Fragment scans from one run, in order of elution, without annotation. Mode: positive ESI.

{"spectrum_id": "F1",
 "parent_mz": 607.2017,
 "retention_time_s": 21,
 "mz": [119.0157, 130.0496, 136.0421, 202.0530, 248.0578, 265.0844, 266.0872, 267.0811],
 "intensity": [390, 78, 367, 71, 86, 999, 122, 52]}

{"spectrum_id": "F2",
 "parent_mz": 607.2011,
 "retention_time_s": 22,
 "mz": [119.0158, 130.0494, 136.0418, 202.0517, 248.0581, 265.0845, 266.0879, 267.0836],
 "intensity": [391, 80, 355, 58, 81, 999, 109, 62]}

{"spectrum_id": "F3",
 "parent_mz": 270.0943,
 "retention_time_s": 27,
 "mz": [98.9756, 128.9835, 136.0609, 137.0644, 185.0424, 243.0835, 270.0937],
 "intensity": [51, 47, 999, 102, 64, 95, 367]}

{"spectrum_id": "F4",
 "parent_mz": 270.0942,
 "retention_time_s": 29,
 "mz": [98.9744, 116.9848, 136.0619, 137.0660, 146.9931, 185.0399, 219.0152, 237.0276, 243.0816, 270.0947],
 "intensity": [49, 60, 999, 49, 47, 92, 75, 57, 120, 411]}

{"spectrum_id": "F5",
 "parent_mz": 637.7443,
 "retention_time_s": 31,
 "mz": [127.0401, 145.0492, 191.0379, 225.0609, 238.0653, 265.0806, 267.0865, 304.0699, 322.0820, 412.1020],
 "intensity": [66, 204, 66, 87, 162, 121, 999, 470, 78, 114]}

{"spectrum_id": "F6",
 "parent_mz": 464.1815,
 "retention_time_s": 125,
 "mz": [161.0964, 173.1297, 175.0750, 199.1102, 247.1333, 265.1410, 266.1471, 339.1069, 449.1830],
 "intensity": [241, 280, 270, 226, 580, 999, 229, 372, 502]}

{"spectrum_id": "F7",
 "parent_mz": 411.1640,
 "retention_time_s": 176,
 "mz": [203.0530, 204.0565, 205.0615, 231.0941, 249.1060, 265.0799, 283.0821, 353.1562, 409.1108, 411.1661],
 "intensity": [569, 44, 54, 58, 46, 43, 83, 72, 38, 999]}

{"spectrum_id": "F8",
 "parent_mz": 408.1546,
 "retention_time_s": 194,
 "mz": [131.0840, 149.0970, 167.1055, 191.1086, 209.1180, 214.0646, 223.0645, 227.1276, 265.0685, 367.1072],
 "intensity": [584, 657, 703, 930, 999, 653, 480, 638, 507, 738]}

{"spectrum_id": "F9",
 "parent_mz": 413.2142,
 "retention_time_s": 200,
 "mz": [203.0520, 411.1958, 413.2133],
 "intensity": [59, 131, 999]}

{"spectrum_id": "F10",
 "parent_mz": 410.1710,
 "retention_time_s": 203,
 "mz": [133.0999, 151.1119, 193.1186, 201.0370, 203.0515, 211.1338, 215.0790, 231.1069, 283.0893, 285.1011],
 "intensity": [393, 259, 347, 281, 999, 334, 281, 296, 339, 360]}

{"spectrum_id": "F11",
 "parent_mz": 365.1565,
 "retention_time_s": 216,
 "mz": [203.0510, 203.1030, 365.1558],
 "intensity": [101, 43, 999]}

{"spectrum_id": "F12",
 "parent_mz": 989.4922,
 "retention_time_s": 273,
 "mz": [163.0583, 207.1728, 407.3303, 425.3405, 435.3276, 441.3363, 453.3363, 454.3386, 471.3485, 472.3489],
 "intensity": [261, 256, 230, 467, 190, 188, 999, 451, 744, 341]}

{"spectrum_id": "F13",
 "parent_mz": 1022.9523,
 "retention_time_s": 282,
 "mz": [145.0491, 163.0599, 467.3149, 521.2105, 521.7167, 523.1238, 524.1355, 557.1010, 1022.9406],
 "intensity": [540, 206, 602, 746, 334, 999, 358, 258, 293]}

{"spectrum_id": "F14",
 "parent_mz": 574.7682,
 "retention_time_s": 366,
 "mz": [127.0385, 261.0306, 279.0380, 335.0268, 425.0952, 481.0866, 482.0888, 563.2594, 563.7604, 564.2614],
 "intensity": [156, 94, 383, 83, 281, 999, 149, 376, 194, 140]}

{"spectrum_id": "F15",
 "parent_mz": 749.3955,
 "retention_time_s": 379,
 "mz": [127.0382, 163.0592, 263.2348, 329.2460, 353.2443, 371.2601, 389.2693, 407.2791, 437.1938, 438.1975],
 "intensity": [63, 46, 89, 47, 45, 116, 142, 150, 999, 209]}

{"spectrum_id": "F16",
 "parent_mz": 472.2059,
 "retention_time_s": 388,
 "mz": [121.1012, 184.0716, 261.2199, 263.0605, 304.2638, 310.1541, 335.2574, 391.1792, 391.6815, 400.1832],
 "intensity": [62, 89, 58, 54, 217, 60, 999, 160, 77, 55]}

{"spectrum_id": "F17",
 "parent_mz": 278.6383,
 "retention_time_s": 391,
 "mz": [104.1073, 112.9907, 124.9999, 131.0012, 154.9412, 184.0724, 190.9613, 198.9662, 216.9771, 228.9789],
 "intensity": [376, 185, 203, 191, 213, 999, 185, 197, 288, 180]}

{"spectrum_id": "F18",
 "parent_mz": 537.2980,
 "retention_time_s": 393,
 "mz": [86.0975, 104.1069, 146.9794, 335.2565, 471.1770, 481.2323, 482.2374, 500.3094, 508.2654, 537.3016],
 "intensity": [68, 424, 152, 160, 148, 999, 239, 103, 63, 66]}

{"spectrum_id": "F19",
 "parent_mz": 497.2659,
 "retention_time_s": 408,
 "mz": [120.9638, 195.0053, 337.2015, 337.2732, 338.2735, 439.2180, 457.2330, 458.2393, 473.1972, 474.1980],
 "intensity": [97, 113, 112, 375, 86, 100, 999, 167, 814, 136]}

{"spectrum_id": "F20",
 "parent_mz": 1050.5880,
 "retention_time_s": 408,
 "mz": [104.1070, 337.2733, 338.2769, 460.2791, 478.2923, 479.2967, 520.3382, 521.3414, 542.3218, 543.3242],
 "intensity": [100, 806, 165, 217, 999, 269, 301, 106, 204, 78]}

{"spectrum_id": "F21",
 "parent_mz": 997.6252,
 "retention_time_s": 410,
 "mz": [104.1068, 184.0728, 520.3397, 521.3436, 522.3472],
 "intensity": [56, 123, 999, 272, 48]}

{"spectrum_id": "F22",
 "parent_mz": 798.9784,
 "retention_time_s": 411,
 "mz": [104.1074, 483.2495, 509.7759, 520.3415, 539.3123, 539.8152, 540.3170, 542.3218, 543.3214, 798.9799],
 "intensity": [999, 416, 118, 164, 497, 260, 168, 320, 120, 326]}

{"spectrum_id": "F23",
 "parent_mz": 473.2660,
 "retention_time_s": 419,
 "mz": [228.9783, 308.9437, 313.2733, 314.2745, 364.9711, 415.2204, 433.2326, 434.2344, 449.1964, 467.2062],
 "intensity": [162, 248, 739, 161, 135, 137, 999, 146, 462, 384]}

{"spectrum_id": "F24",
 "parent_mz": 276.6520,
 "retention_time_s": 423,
 "mz": [104.1072, 131.0014, 136.9309, 154.9398, 172.9533, 180.9567, 184.0734, 198.9686, 216.9784, 228.9809],
 "intensity": [438, 257, 262, 365, 217, 298, 999, 213, 295, 246]}

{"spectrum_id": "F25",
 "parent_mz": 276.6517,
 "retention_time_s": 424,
 "mz": [104.1067, 112.9909, 124.9991, 131.0015, 149.0131, 154.9419, 184.0716, 190.9617, 198.9687, 216.9776],
 "intensity": [393, 554, 219, 400, 182, 466, 999, 261, 437, 251]}

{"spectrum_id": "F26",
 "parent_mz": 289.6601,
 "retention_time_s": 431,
 "mz": [112.9908, 124.9988, 136.9310, 172.9513, 184.0722, 214.9377, 216.9767, 228.9812, 240.1012, 256.0029],
 "intensity": [228, 204, 195, 222, 999, 269, 210, 238, 213, 656]}

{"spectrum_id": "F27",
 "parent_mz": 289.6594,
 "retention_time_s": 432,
 "mz": [104.1051, 112.9916, 125.0007, 136.9305, 180.9566, 184.0733, 214.9357, 216.9758, 240.0988, 256.0019],
 "intensity": [228, 264, 207, 239, 216, 999, 240, 264, 214, 437]}

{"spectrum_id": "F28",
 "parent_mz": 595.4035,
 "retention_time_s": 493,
 "mz": [317.1785, 318.1810, 335.1876, 336.1936],
 "intensity": [713, 159, 999, 196]}

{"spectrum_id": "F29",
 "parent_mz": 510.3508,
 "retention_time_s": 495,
 "mz": [109.1002, 155.0095, 155.1072, 194.1909, 216.0624, 338.3433, 369.3366, 370.3410, 452.2955, 510.3433],
 "intensity": [79, 62, 72, 174, 57, 179, 999, 233, 60, 292]}

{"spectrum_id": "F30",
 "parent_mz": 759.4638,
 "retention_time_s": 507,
 "mz": [184.0720, 432.2226, 496.4054, 659.6075, 759.4646],
 "intensity": [198, 32, 99, 32, 999]}

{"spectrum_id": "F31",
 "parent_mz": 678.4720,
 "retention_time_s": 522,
 "mz": [184.0740, 185.0760, 578.5275, 678.4693],
 "intensity": [999, 52, 61, 185]}

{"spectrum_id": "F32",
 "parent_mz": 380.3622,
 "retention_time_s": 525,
 "mz": [320.3307, 321.3287, 362.3571, 380.3612],
 "intensity": [999, 209, 45, 636]}

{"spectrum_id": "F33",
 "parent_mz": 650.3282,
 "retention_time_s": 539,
 "mz": [163.0586, 184.0735, 263.0591, 344.0869, 349.1603, 430.1861, 430.6868, 511.2119, 511.7147, 650.3265],
 "intensity": [246, 162, 371, 615, 195, 599, 160, 999, 529, 376]}

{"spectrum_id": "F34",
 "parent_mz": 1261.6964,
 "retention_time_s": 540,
 "mz": [145.0488, 163.0596, 261.2202, 325.1120, 335.2581, 336.2608, 337.2713, 595.4714, 613.4821, 614.4854],
 "intensity": [204, 988, 185, 219, 999, 181, 176, 135, 539, 235]}

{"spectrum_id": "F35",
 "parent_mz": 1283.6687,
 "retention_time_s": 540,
 "mz": [163.0604, 335.2592, 336.2615, 613.4771, 614.4878, 1283.6752],
 "intensity": [37, 49, 23, 23, 17, 999]}

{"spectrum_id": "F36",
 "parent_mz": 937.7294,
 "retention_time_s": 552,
 "mz": [191.1792, 192.1832, 203.1781, 249.1854, 335.2596, 393.3531, 439.3572, 440.3620, 441.3673, 499.3781],
 "intensity": [438, 70, 236, 214, 81, 105, 999, 340, 70, 112]}

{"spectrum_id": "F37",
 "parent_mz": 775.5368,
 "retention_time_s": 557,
 "mz": [184.0727, 185.0761, 335.2586, 754.5386, 755.5407],
 "intensity": [999, 64, 101, 116, 75]}

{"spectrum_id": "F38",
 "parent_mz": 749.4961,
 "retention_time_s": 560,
 "mz": [184.0728, 185.0747, 275.1996, 341.3041, 535.4352, 536.4403, 605.4839, 613.4861, 615.4979, 616.4951],
 "intensity": [999, 70, 162, 88, 417, 149, 87, 125, 203, 118]}

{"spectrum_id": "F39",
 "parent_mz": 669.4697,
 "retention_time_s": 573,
 "mz": [125.0972, 184.0732, 335.2166, 335.2559, 391.2437, 392.2519, 667.4338, 669.4702],
 "intensity": [13, 13, 102, 14, 44, 11, 28, 999]}

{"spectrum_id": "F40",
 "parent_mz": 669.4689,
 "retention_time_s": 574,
 "mz": [227.1249, 335.2238, 391.2388, 653.4632, 667.4128, 669.4700],
 "intensity": [34, 103, 62, 37, 54, 999]}

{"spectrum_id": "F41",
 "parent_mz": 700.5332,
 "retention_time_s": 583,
 "mz": [184.0734, 248.2363, 262.2516, 263.2578, 280.2632, 384.3252, 502.4604, 503.4611, 520.4742, 682.5319],
 "intensity": [467, 452, 999, 176, 217, 252, 358, 163, 392, 161]}

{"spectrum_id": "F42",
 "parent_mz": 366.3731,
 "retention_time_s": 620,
 "mz": [95.0876, 100.0733, 114.0921, 121.1012, 135.1175, 144.1388, 149.1304],
 "intensity": [376, 325, 356, 310, 364, 999, 461]}

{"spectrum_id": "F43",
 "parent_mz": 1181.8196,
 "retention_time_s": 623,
 "mz": [146.9816, 184.0729, 619.4708, 743.4656, 744.4684, 780.5530, 781.5567, 802.5366, 803.5400, 804.5389],
 "intensity": [71, 999, 107, 173, 84, 486, 231, 686, 300, 83]}

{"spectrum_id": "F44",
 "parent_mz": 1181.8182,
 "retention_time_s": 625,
 "mz": [146.9812, 184.0728, 619.4688, 743.4630, 780.5525, 781.5579, 782.5670, 802.5357, 803.5408, 804.5409],
 "intensity": [75, 999, 118, 165, 454, 203, 66, 610, 292, 81]}

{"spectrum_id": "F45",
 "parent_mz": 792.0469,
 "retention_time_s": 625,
 "mz": [146.9804, 184.0727, 185.0744, 597.4913, 619.4697, 620.4752, 743.4619, 780.5538, 781.5563],
 "intensity": [112, 999, 97, 90, 174, 68, 143, 179, 78]}

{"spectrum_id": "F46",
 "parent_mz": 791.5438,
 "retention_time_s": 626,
 "mz": [146.9811, 184.0727, 185.0752, 597.4888, 619.4644, 620.4712, 743.4583, 780.5527, 781.5579],
 "intensity": [127, 999, 54, 56, 111, 51, 101, 133, 69]}

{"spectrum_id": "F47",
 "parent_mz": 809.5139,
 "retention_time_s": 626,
 "mz": [184.0728, 363.9824, 441.2404, 500.3148, 501.3227, 502.3291, 503.3335, 520.2245, 597.4883, 598.4896],
 "intensity": [999, 129, 89, 950, 202, 849, 267, 118, 291, 107]}

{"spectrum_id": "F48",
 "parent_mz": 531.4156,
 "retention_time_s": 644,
 "mz": [59.0641, 101.0704, 102.0770, 167.0695, 262.2482, 352.3550, 431.3488],
 "intensity": [46, 999, 44, 81, 141, 46, 180]}

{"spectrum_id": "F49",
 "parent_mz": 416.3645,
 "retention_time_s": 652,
 "mz": [150.0668, 151.0746, 152.0793, 177.0898, 191.1059, 416.3646],
 "intensity": [202, 999, 162, 45, 187, 292]}

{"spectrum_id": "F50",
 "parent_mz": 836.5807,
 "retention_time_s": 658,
 "mz": [140.1062, 184.0710, 238.0827, 263.2368, 573.4871, 574.4908, 599.5019, 600.5086, 601.5018, 836.5813],
 "intensity": [131, 142, 227, 125, 217, 157, 999, 428, 74, 81]}

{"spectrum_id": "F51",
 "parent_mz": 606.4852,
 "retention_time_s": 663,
 "mz": [282.3142, 606.4849],
 "intensity": [102, 999]}

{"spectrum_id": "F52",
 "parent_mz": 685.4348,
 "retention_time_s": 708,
 "mz": [184.0713, 685.4361],
 "intensity": [20, 999]}

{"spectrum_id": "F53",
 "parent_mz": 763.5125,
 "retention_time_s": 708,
 "mz": [101.0706, 102.0752, 120.9635, 146.9846, 164.0076, 184.0723, 581.4564, 599.4945, 705.4540, 719.4536],
 "intensity": [999, 76, 66, 77, 58, 338, 80, 76, 59, 77]}

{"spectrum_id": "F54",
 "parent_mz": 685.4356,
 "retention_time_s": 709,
 "mz": [685.2981, 685.4359],
 "intensity": [14, 999]}

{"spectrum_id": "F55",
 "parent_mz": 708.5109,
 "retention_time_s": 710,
 "mz": [439.2028, 495.2655, 496.2745, 551.3277, 552.3323, 607.3911, 608.3947, 663.4519, 664.4611, 665.4628],
 "intensity": [108, 710, 176, 988, 331, 999, 337, 838, 391, 107]}

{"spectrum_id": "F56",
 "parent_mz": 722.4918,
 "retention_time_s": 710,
 "mz": [495.2681, 496.2678, 551.3270, 552.3314, 607.3924, 608.3932, 663.4534, 664.4532, 685.4365, 686.4394],
 "intensity": [435, 137, 457, 205, 572, 177, 347, 220, 999, 232]}

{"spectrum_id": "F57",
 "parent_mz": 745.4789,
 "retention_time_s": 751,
 "mz": [148.9960, 184.0716, 185.0783, 597.4940, 601.5020, 619.4672, 620.4718, 742.5304, 743.5410, 745.4801],
 "intensity": [156, 999, 77, 72, 60, 101, 105, 81, 92, 177]}

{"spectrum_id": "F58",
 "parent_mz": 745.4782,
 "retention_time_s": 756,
 "mz": [148.9977, 184.0721, 467.2522, 597.4865, 598.4946, 619.4672, 620.4681, 742.5308, 743.5499, 745.4762],
 "intensity": [604, 999, 108, 228, 132, 583, 265, 99, 99, 565]}

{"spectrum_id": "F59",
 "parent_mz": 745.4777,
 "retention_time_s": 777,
 "mz": [148.9969, 184.0722, 467.2515, 597.4871, 598.4927, 619.4705, 620.4713, 621.4751, 742.5347, 745.4777],
 "intensity": [945, 954, 96, 393, 137, 921, 437, 128, 79, 999]}

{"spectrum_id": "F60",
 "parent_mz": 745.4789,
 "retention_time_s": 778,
 "mz": [148.9960, 167.0070, 184.0731, 465.2361, 467.2490, 597.4852, 598.4847, 619.4700, 620.4733, 745.4773],
 "intensity": [740, 93, 835, 108, 107, 342, 170, 868, 379, 999]}

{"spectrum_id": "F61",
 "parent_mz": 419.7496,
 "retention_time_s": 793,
 "mz": [86.0970, 124.9996, 163.0149, 174.9885, 184.0727, 189.0037, 191.0005, 203.0186, 334.1703, 335.1657],
 "intensity": [338, 450, 625, 327, 999, 408, 227, 208, 411, 283]}

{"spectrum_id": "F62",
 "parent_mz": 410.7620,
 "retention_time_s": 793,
 "mz": [86.0970, 124.9994, 163.0139, 184.0733, 319.1949, 337.2045, 338.2082, 355.2152],
 "intensity": [54, 73, 121, 70, 168, 999, 172, 175]}

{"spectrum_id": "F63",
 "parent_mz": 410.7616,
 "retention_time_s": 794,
 "mz": [86.0973, 124.9989, 163.0148, 184.0722, 216.9783, 319.1938, 337.2042, 338.2081, 355.2147],
 "intensity": [64, 77, 125, 61, 43, 190, 999, 187, 176]}

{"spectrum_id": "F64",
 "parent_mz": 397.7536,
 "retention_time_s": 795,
 "mz": [86.0983, 124.9987, 163.0150, 184.0727, 313.2064, 317.1773, 318.1825, 331.2136, 335.1884, 336.1934],
 "intensity": [63, 93, 208, 89, 100, 705, 163, 207, 999, 175]}

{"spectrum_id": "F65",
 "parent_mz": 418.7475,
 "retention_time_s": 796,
 "mz": [86.0967, 124.9993, 163.0145, 184.0724, 331.1331, 333.1502, 335.1665, 336.1688, 351.1623, 353.1747],
 "intensity": [187, 361, 420, 414, 138, 465, 999, 194, 211, 218]}

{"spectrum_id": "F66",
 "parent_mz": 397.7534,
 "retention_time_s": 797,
 "mz": [86.0968, 124.9998, 163.0148, 184.0727, 313.2058, 317.1782, 318.1817, 331.2157, 335.1884, 336.1941],
 "intensity": [67, 160, 225, 82, 149, 731, 184, 208, 999, 227]}

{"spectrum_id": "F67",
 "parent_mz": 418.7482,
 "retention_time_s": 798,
 "mz": [86.0965, 124.9996, 163.0143, 184.0721, 255.0675, 333.1515, 335.1667, 336.1691, 351.1612, 353.1772],
 "intensity": [186, 207, 461, 305, 148, 463, 999, 208, 277, 226]}

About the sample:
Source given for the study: food metagenome
Acquired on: maXis
Preparation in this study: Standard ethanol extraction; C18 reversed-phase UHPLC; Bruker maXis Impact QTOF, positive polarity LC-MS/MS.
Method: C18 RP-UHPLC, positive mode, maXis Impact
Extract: ethanol
Data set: GFOP - Food - Plate11 grain nut
